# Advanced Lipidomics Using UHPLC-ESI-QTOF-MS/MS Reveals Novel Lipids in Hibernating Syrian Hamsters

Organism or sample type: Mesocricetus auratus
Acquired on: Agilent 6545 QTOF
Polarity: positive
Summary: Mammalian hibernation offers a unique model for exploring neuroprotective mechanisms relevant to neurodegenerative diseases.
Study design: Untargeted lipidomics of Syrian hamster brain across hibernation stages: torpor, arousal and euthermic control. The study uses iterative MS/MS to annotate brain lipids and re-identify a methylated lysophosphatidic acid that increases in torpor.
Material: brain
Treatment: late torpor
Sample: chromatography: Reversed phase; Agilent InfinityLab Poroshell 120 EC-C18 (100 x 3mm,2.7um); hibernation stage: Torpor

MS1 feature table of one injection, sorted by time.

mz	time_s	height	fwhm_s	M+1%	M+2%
112.112	836	3.7e3	367	-	-
110.084	837	8.1e2	21	-	-
737.713	838	9.7e2	33	-	-
594.982	838	8.1e2	321	-	-
496.984	839	7.7e2	285	-	-
272.258	841	8.6e2	340	-	-
801.694	842	4.7e3	9	50	16
817.667	842	4.2e3	9	51	19
808.822	842	8.6e2	8	61	-
370.387	842	7.8e2	301	-	-
921.730	843	8.2e2	7	-	-
915.812	844	6.1e3	13	65	24
941.827	844	5.6e3	10	60	26
900.801	844	1.6e3	9	-	-
879.741	844	1.1e3	11	62	-
443.345	844	9.9e2	348	-	-
822.754	845	4.4e3	12	-	-
874.785	845	1.9e3	11	-	-
843.684	845	1.8e3	12	65	29
827.709	845	1.8e3	12	64	-
158.154	845	8.2e2	135	-	-
309.228	845	7.5e2	30	-	-
853.725	846	1.7e3	14	62	-
869.699	846	1.6e3	12	54	36
226.990	846	1.2e3	43	-	-
905.756	846	8.5e2	8	-	-
848.770	847	3.4e3	13	-	-
749.749	847	1.1e3	28	65	-
895.715	847	1.0e3	13	-	-
933.907	848	1.8e3	10	62	-
445.380	852	1.2e3	357	-	-
906.896	852	7.9e2	6	-	-
270.000	852	7.5e2	31	-	-
319.283	853	8.7e2	240	-	-
128.126	854	1.3e3	11	-	-
906.858	854	1.2e3	10	69	-
185.013	855	2.5e3	343	-	-
476.306	855	2.2e3	417	-	-
904.815	855	2.2e3	17	-	-
391.351	855	1.9e3	422	23	-
841.725	855	1.0e3	14	71	-
815.709	857	3.2e3	14	57	18
831.683	857	3.1e3	15	56	23
751.730	857	1.2e3	23	63	-
822.838	857	1.1e3	10	63	-
857.699	857	9.4e2	15	64	-
836.770	859	2.3e3	15	-	-
108.081	859	9.0e2	45	-	-
903.812	860	3.6e3	17	-	-
327.002	860	1.1e3	335	-	-
676.984	860	8.5e2	315	-	-
765.746	860	7.4e2	23	-	-
867.740	861	7.5e2	16	-	-
862.784	862	1.2e3	14	-	-
325.227	862	9.9e2	138	-	-
995.859	863	2.8e3	10	63	23
929.827	863	1.3e3	14	-	-
344.228	866	2.9e3	416	-	-
920.909	866	9.4e2	10	82	-
581.562	866	9.0e2	285	-	-
964.935	866	7.9e2	8	-	-
386.381	866	7.5e2	327	-	-
226.991	867	1.1e3	37	-	-
172.096	867	7.5e2	214	-	-
172.115	868	1.2e3	338	-	-
153.139	869	4.8e3	369	-	-
128.126	869	1.5e3	8	-	-
241.039	871	3.0e3	343	-	-
242.284	872	1.3e3	94	-	-
427.388	872	8.2e2	297	-	-
876.800	873	3.7e3	11	-	-
902.816	873	3.6e3	9	-	-
881.756	873	1.8e3	11	66	-
923.746	873	1.7e3	8	66	-
897.731	873	1.6e3	11	67	-
855.740	874	1.8e3	10	56	-
907.772	874	1.7e3	10	75	-
829.725	875	5.5e3	9	56	17
845.699	875	4.5e3	9	58	33
850.785	875	4.4e3	10	-	-
871.714	875	1.7e3	12	50	-
354.996	875	7.5e2	215	-	-
337.179	876	7.8e2	176	-	-
152.144	877	1.9e3	369	-	-
338.255	877	8.9e2	230	-	-
444.308	877	7.6e2	190	-	-
389.259	879	9.6e2	347	-	-
779.760	881	1.0e3	20	53	-
428.376	883	1.1e3	321	-	-
128.125	885	1.4e3	8	-	-
450.341	885	8.6e2	320	-	-
934.924	885	8.5e2	7	-	-
392.989	885	8.4e2	63	-	-
839.788	886	1.7e3	18	34	-
371.162	887	1.7e3	353	-	-
934.892	887	1.3e3	8	-	-
931.843	888	1.3e3	18	-	-
1009.876	888	7.4e2	31	68	-
935.893	890	7.8e2	9	-	-
905.828	891	2.1e3	19	72	-
372.321	891	1.0e3	254	-	-
864.800	891	8.8e2	22	-	-
388.254	892	2.9e3	486	-	-
360.362	892	1.6e3	422	34	-
843.740	892	1.3e3	17	-	-
932.847	892	9.7e2	17	-	-
838.784	894	3.2e3	18	-	-
110.084	894	9.9e2	38	-	-
461.286	894	8.2e2	287	-	-
405.368	895	1.2e3	351	-	-
859.715	895	1.1e3	19	73	-
844.743	895	7.6e2	17	-	-
509.020	896	9.7e2	321	-	-
212.201	896	8.3e2	263	-	-
401.348	899	1.2e3	362	-	-
128.125	900	1.3e3	14	-	-
477.030	900	8.0e2	136	-	-
948.941	901	7.8e2	11	85	53
133.086	901	7.7e2	194	-	-
992.964	903	7.6e2	13	-	-
107.967	904	9.4e2	85	-	-
116.107	906	7.4e2	148	-	-
1023.891	908	1.0e3	29	-	-
226.993	909	1.1e3	9	-	-
159.000	910	1.4e3	351	-	-
256.998	911	2.0e3	338	-	-
140.126	911	1.9e3	370	-	-
433.284	911	8.7e2	201	-	-
945.859	912	3.7e3	12	64	32
226.989	912	1.2e3	13	-	-
883.769	912	8.8e2	10	-	-
919.844	913	5.3e3	10	65	-
878.816	913	1.9e3	10	-	-
904.832	913	1.2e3	11	-	-
925.765	913	8.0e2	11	-	-
909.788	913	7.5e2	11	-	-
873.730	914	2.8e3	10	63	24
357.147	914	1.5e3	347	-	-
169.170	914	1.5e3	366	-	-
899.747	914	8.2e2	11	68	-
465.332	914	8.1e2	124	-	-
857.756	915	3.2e3	8	48	17
131.162	915	1.2e3	282	-	-
421.362	916	1.2e3	355	-	-
327.201	918	1.5e3	410	-	-
311.006	918	1.1e3	337	-	-
226.992	919	1.2e3	29	-	-
157.170	920	2.3e3	387	-	-
585.477	920	9.9e2	344	-	-
365.105	920	8.2e2	104	-	-
525.015	921	8.0e2	57	-	-
465.388	922	1.1e3	113	-	-
660.990	931	1.2e3	337	-	-
239.022	931	1.1e3	101	-	-
199.186	933	7.4e2	56	-	-
479.405	934	1.1e3	349	44	-
933.859	934	8.2e2	20	67	-
465.388	935	7.4e2	10	-	-
907.844	937	2.5e3	21	65	31
313.024	937	9.0e2	336	-	-
339.001	940	1.5e3	333	-	-
216.959	941	1.1e3	342	-	-
608.385	941	9.9e2	265	-	-
124.112	943	4.7e3	385	-	-
409.372	944	8.3e2	321	-	-
977.974	945	7.7e2	7	-	-
226.987	946	1.1e3	9	-	-
110.084	946	1.0e3	46	-	-
882.567	947	7.8e2	332	-	-
363.311	948	1.0e3	330	-	-
227.001	948	8.9e2	9	-	-
1051.921	948	7.4e2	21	-	-
452.993	953	1.1e3	130	-	-
392.989	954	9.6e2	72	-	-
465.030	954	8.2e2	315	-	-
267.017	955	1.1e3	335	-	-
503.007	957	9.2e2	308	-	-
686.982	958	9.9e2	203	-	-
947.875	959	3.2e3	9	69	-
906.849	959	1.1e3	14	-	-
901.762	960	3.0e3	10	63	33
885.788	961	2.9e3	8	57	23
184.133	962	8.1e2	21	-	-
498.400	962	7.9e2	134	-	-
280.996	962	7.7e2	26	-	-
128.125	963	1.5e3	22	-	-
285.030	963	1.2e3	151	-	-
724.516	963	7.5e2	287	-	-
652.411	964	7.7e2	287	-	-
689.020	964	7.4e2	267	-	-
356.333	967	1.1e3	155	-	-
296.295	968	8.1e2	251	-	-
436.999	971	1.7e3	326	-	-
226.989	971	1.4e3	18	-	-
101.107	972	2.4e3	384	-	-
271.973	972	8.5e2	322	-	-
184.170	973	4.2e3	385	-	-
784.980	973	9.3e2	326	-	-
465.387	973	8.3e2	36	-	-
477.311	973	7.9e2	317	-	-
298.346	974	8.8e2	70	-	-
110.084	975	9.9e2	10	-	-
493.420	976	7.8e2	306	-	-
935.875	977	2.0e3	23	63	27
122.097	977	8.4e2	140	-	-
151.122	977	7.7e2	96	-	-
364.342	978	1.0e3	284	-	-
377.330	981	1.5e3	432	35	-
768.986	981	1.1e3	319	-	-
256.977	982	9.3e2	271	-	-
961.890	983	8.8e2	22	61	-
117.147	983	8.6e2	30	-	-
388.317	984	1.3e3	357	-	-
285.334	987	1.0e3	72	-	-
400.345	987	1.0e3	157	-	-
100.112	989	1.5e3	101	-	-
531.407	989	7.7e2	235	-	-
110.084	990	1.1e3	14	-	-
318.279	991	7.6e2	166	-	-
142.140	992	1.2e3	6	-	-
469.393	993	1.5e3	422	-	-
505.386	994	4.0e3	368	-	-
128.126	997	1.4e3	12	-	-
105.029	999	4.3e3	350	-	-
159.037	1000	1.4e3	345	-	-
355.368	1000	8.8e2	311	-	-
244.955	1005	1.1e3	342	-	-
419.275	1005	9.0e2	343	-	-
326.378	1006	4.4e3	435	-	-
185.168	1006	1.0e3	330	-	-
199.186	1006	8.5e2	112	-	-
534.996	1011	8.3e2	295	-	-
110.084	1013	1.1e3	20	-	-
506.390	1014	1.6e3	359	26	-
167.154	1015	1.7e3	380	-	-
913.819	1016	3.6e3	10	63	27
929.793	1016	3.6e3	10	66	26
243.978	1016	1.0e3	41	-	-
131.006	1017	2.2e3	342	-	-
385.178	1017	1.3e3	347	-	-
312.362	1017	1.1e3	358	-	-
562.992	1019	1.7e3	326	-	-
395.356	1019	1.1e3	349	-	-
108.081	1020	7.4e2	121	-	-
519.002	1024	9.5e2	312	-	-
975.906	1024	8.5e2	28	-	-
110.084	1025	9.7e2	12	-	-
242.006	1027	1.1e3	339	-	-
392.990	1028	9.5e2	53	-	-
366.996	1030	9.6e2	77	-	-
226.989	1030	9.6e2	13	-	-
227.001	1030	8.9e2	13	-	-
295.011	1031	2.7e3	341	-	-
128.126	1031	1.3e3	24	-	-
196.181	1032	1.3e3	91	-	-
456.285	1035	1.2e3	350	-	-
922.876	1035	8.9e2	30	72	-
169.133	1035	8.6e2	325	-	-
213.045	1036	1.3e3	316	-	-
323.163	1036	8.5e2	326	-	-
963.906	1037	2.2e3	13	75	32
284.993	1040	2.3e3	338	-	-
323.043	1041	7.4e2	271	-	-
226.989	1043	1.1e3	10	-	-
589.530	1043	9.4e2	267	51	-
924.014	1043	9.1e2	279	-	-
421.004	1044	2.1e3	320	-	-
126.111	1046	3.1e3	371	-	-
578.987	1047	1.3e3	338	-	-
399.356	1048	9.8e2	334	-	-
214.253	1050	1.7e3	406	-	-
234.185	1050	1.2e3	324	-	-
140.143	1051	1.2e3	146	-	-
399.022	1051	1.1e3	79	-	-
128.126	1054	1.4e3	29	-	-
300.289	1055	7.5e2	65	-	-
591.023	1056	1.1e3	327	-	-
300.988	1057	9.1e2	13	-	-
126.127	1058	2.5e3	367	-	-
226.994	1062	1.0e3	26	-	-
644.995	1063	1.2e3	308	-	-
154.141	1067	8.0e2	95	-	-
432.280	1071	2.7e3	399	-	-
323.007	1072	1.6e3	337	-	-
226.989	1072	1.2e3	29	-	-
227.001	1072	9.8e2	9	-	-
607.018	1072	9.6e2	333	-	-
977.921	1073	1.6e3	13	71	-
112.095	1074	2.0e3	359	-	-
110.084	1074	9.8e2	42	-	-
464.994	1076	1.7e3	338	-	-
449.034	1076	7.8e2	258	-	-
269.035	1077	3.0e3	329	-	-
546.997	1077	2.4e3	332	-	-
405.009	1077	2.3e3	26	-	-
752.990	1077	1.3e3	7	-	-
670.988	1077	1.3e3	190	-	-
575.029	1077	1.2e3	19	-	-
588.985	1077	1.1e3	208	-	-
365.106	1077	1.1e3	11	-	-
377.015	1077	1.1e3	108	-	-
184.979	1077	9.7e2	42	-	-
629.000	1077	9.3e2	326	-	-
186.995	1078	3.2e3	353	-	-
433.005	1078	3.1e3	5	-	-
448.999	1078	2.8e3	286	-	-
531.002	1078	2.8e3	24	-	-
572.990	1078	2.1e3	10	-	-
515.007	1078	2.1e3	4	-	-
351.001	1078	1.7e3	22	-	-
654.994	1078	1.6e3	6	-	-
736.997	1078	9.7e2	6	-	-
228.983	1079	2.6e3	57	-	-
556.996	1079	1.5e3	6	-	-
392.990	1079	1.4e3	8	-	-
242.976	1079	1.3e3	9	-	-
639.000	1079	1.0e3	6	-	-
214.982	1079	8.7e2	9	-	-
760.584	1080	1.4e3	7	-	-
352.974	1080	1.3e3	4	-	-
270.971	1080	9.9e2	4	-	-
818.590	1081	3.7e3	6	45	15
846.620	1081	1.9e3	6	51	-
248.897	1081	1.5e3	8	-	-
206.910	1081	1.3e3	7	-	-
246.924	1081	9.1e2	5	-	-
330.900	1081	9.0e2	4	-	-
874.651	1081	7.8e2	5	-	-
395.410	1081	7.4e2	4	-	-
164.921	1082	5.7e3	6	-	-
844.606	1082	3.4e3	6	56	-
306.853	1082	1.4e3	4	-	-
790.559	1082	8.9e2	6	-	-
872.637	1082	8.7e2	7	47	-
108.904	1083	3.6e3	8	-	-
106.905	1083	3.1e3	8	-	-
215.223	1083	1.9e3	6	-	-
103.956	1083	1.6e3	8	-	-
203.223	1083	1.3e3	6	-	-
129.139	1083	9.7e2	7	-	-
149.931	1083	9.5e2	6	-	-
146.165	1083	7.5e2	8	-	-
147.931	1084	8.2e2	5	-	-
227.223	1085	1.6e3	12	-	-
184.073	1088	2.5e3	35	-	-
157.108	1093	1.1e3	5	-	-
155.974	1097	1.5e3	7	-	-
110.071	1109	1.2e3	30	-	-
155.974	1127	1.2e3	10	-	-
